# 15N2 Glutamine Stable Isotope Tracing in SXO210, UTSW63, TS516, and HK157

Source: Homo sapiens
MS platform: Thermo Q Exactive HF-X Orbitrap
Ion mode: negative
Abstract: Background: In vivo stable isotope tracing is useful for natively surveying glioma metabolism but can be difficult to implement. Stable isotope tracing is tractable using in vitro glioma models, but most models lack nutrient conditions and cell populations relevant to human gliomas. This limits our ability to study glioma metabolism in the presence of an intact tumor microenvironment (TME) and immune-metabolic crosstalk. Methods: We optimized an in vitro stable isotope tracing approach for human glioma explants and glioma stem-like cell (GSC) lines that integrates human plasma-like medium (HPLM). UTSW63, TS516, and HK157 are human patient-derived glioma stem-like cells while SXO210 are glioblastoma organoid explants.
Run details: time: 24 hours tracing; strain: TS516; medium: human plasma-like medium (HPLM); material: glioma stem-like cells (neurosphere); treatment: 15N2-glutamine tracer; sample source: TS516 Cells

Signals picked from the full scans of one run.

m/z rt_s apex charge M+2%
613.140 538 4.4e5 1 -
401.006 538 2.9e5 - -
390.953 538 1.1e5 - -
242.985 538 8.2e4 - -
392.950 538 6.4e4 - -
478.983 538 5.9e4 - -
766.108 538 5.6e4 - -
563.068 538 5.0e4 - -
605.796 538 4.5e4 - -
628.056 539 6.8e5 1 -
203.067 539 4.3e5 - -
644.030 539 3.3e5 1 -
159.030 539 2.5e5 - -
303.035 539 2.1e5 - -
374.979 539 1.9e5 - -
233.078 539 1.8e5 - -
650.038 539 1.4e5 - -
376.975 539 1.0e5 - -
340.924 539 1.0e5 - -
260.088 539 9.1e4 - -
401.015 539 8.8e4 - -
246.981 539 8.3e4 - -
257.924 539 7.3e4 - -
299.965 539 6.9e4 - -
378.974 539 5.8e4 - -
220.887 539 4.7e4 - -
335.902 539 4.5e4 - -
303.094 539 4.3e4 - -
258.921 540 2.0e5 - -
181.009 540 1.7e5 - -
406.902 540 1.4e5 1 -
666.012 540 1.2e5 - -
116.928 540 1.2e5 - -
169.029 540 9.7e4 - -
328.925 540 8.8e4 - -
351.997 540 6.3e4 - -
236.918 540 6.1e4 - -
710.047 540 6.1e4 - -
336.898 541 1.6e5 1 -
193.035 541 1.4e5 - -
385.957 541 9.8e4 - -
174.954 541 7.9e4 - -
204.970 541 6.8e4 - -
609.082 541 4.6e4 - -
451.986 541 4.3e4 - -
208.934 542 7.4e5 - -
215.033 542 7.2e5 1 30
115.999 542 6.3e5 - -
154.947 542 3.1e5 - -
210.931 542 2.9e5 - -
369.983 542 2.3e5 - -
232.924 542 1.7e5 - -
173.957 542 1.2e5 - -
220.944 542 9.4e4 - -
286.912 542 8.8e4 - -
235.953 542 6.6e4 - -
209.934 542 6.5e4 - -
102.056 542 5.4e4 - -
195.906 542 4.3e4 - -
146.046 543 6.3e5 - -
145.062 543 1.9e5 - -
319.114 543 1.2e5 - -
124.007 543 8.6e4 - -
188.056 543 8.6e4 - -
154.062 543 7.5e4 - -
369.021 543 5.4e4 - -
219.062 545 2.3e5 - -
333.971 545 1.8e5 - -
246.073 545 9.9e4 - -
341.999 545 9.1e4 - -
467.188 545 8.4e4 - -
348.998 545 6.6e4 - -
234.062 545 5.3e4 - -
411.948 545 4.3e4 - -
347.040 546 7.5e5 1 -
328.981 546 3.9e5 1 -
251.003 546 3.3e5 - -
327.984 546 1.0e5 - -
250.007 546 9.8e4 - -
400.021 546 7.3e4 - -
103.040 546 5.9e4 - -
129.019 547 4.8e5 - -
347.003 547 1.8e5 - -
260.910 547 9.4e4 - -
190.035 547 8.8e4 - -
118.022 547 7.4e4 - -
217.046 547 6.0e4 - -
467.960 547 5.2e4 - -
173.056 547 4.6e4 - -
229.012 548 2.9e5 - -
420.021 548 2.4e5 - -
265.148 548 2.3e5 - -
311.168 548 1.7e5 - -
442.003 548 1.6e5 - -
330.970 548 1.5e5 - -
247.093 548 1.2e5 - -
396.854 548 9.9e4 - -
431.016 548 9.0e4 - -
319.037 548 8.7e4 - -
118.951 548 7.1e4 - -
399.046 548 6.7e4 - -
335.079 548 6.0e4 - -
427.007 548 5.7e4 - -
220.900 548 4.5e4 - -
236.902 549 9.9e5 - -
216.928 549 8.7e5 - -
314.880 549 8.6e5 - -
178.972 549 6.9e5 - -
137.940 549 4.0e5 - -
334.879 549 3.7e5 - -
314.905 549 3.5e5 - -
336.887 549 2.6e5 - -
325.184 549 2.5e5 1 -
196.895 549 2.3e5 - -
352.861 549 1.8e5 - -
78.972 549 1.8e5 - -
330.879 549 1.7e5 - -
389.060 549 1.5e5 - -
333.039 549 1.3e5 - -
273.073 549 1.3e5 - -
567.963 549 1.2e5 - -
476.958 549 1.1e5 - -
318.877 549 1.1e5 - -
561.954 549 1.1e5 - -
456.846 549 1.0e5 - -
427.019 549 1.0e5 - -
292.923 549 9.8e4 - -
158.925 549 9.6e4 - -
280.909 549 9.3e4 - -
450.838 549 9.3e4 - -
186.885 549 8.8e4 - -
472.820 549 8.8e4 - -
173.009 549 8.3e4 - -
508.013 549 7.9e4 - -
358.887 549 7.2e4 - -
457.977 549 6.9e4 - -
315.879 549 6.7e4 - -
434.864 549 6.1e4 - -
360.876 549 5.8e4 - -
292.080 549 5.8e4 - -
372.835 549 5.3e4 - -
238.899 549 5.2e4 - -
448.989 549 4.3e4 - -
378.981 550 5.0e5 - -
232.902 550 3.4e5 - -
545.981 550 3.1e5 - -
296.869 550 2.5e5 - -
398.955 550 2.4e5 - -
503.999 550 2.0e5 - -
200.943 550 1.4e5 - -
98.974 550 1.1e5 - -
289.115 550 1.0e5 - -
255.913 550 9.7e4 - -
274.872 550 9.6e4 - -
476.932 550 9.5e4 - -
213.976 550 8.9e4 - -
583.937 550 8.0e4 - -
256.910 550 7.4e4 - -
209.012 550 7.0e4 - -
190.018 550 6.5e4 - -
334.850 550 6.4e4 - -
156.936 550 6.3e4 - -
251.032 550 6.1e4 - -
196.950 550 5.5e4 - -
492.794 550 5.1e4 - -
521.102 550 5.0e4 - -
316.877 550 4.9e4 - -
255.932 550 4.9e4 - -
421.006 550 4.7e4 - -
256.917 550 4.3e4 - -
272.924 550 4.3e4 - -
337.000 552 6.3e5 - -
416.966 552 3.9e5 - -
448.004 552 2.9e5 1 -
519.052 552 2.7e5 - -
394.955 552 2.2e5 - -
198.918 552 2.0e5 - -
318.989 552 1.9e5 - -
374.847 552 1.5e5 - -
551.113 552 1.3e5 - -
463.978 552 1.3e5 - -
498.940 552 1.2e5 - -
541.034 552 9.7e4 - -
514.914 552 9.3e4 - -
170.997 552 8.5e4 - -
408.011 552 8.0e4 - -
442.962 552 7.0e4 - -
308.057 552 6.1e4 - -
278.920 552 5.9e4 - -
359.050 552 5.7e4 - -
313.890 552 5.7e4 - -
340.876 552 5.0e4 - -
236.910 552 4.9e4 - -
390.868 552 4.5e4 - -
156.030 552 4.3e4 - -
341.025 553 1.8e5 - -
414.977 553 1.8e5 - -
362.996 553 1.7e5 - -
220.884 553 1.6e5 - -
285.019 553 1.5e5 - -
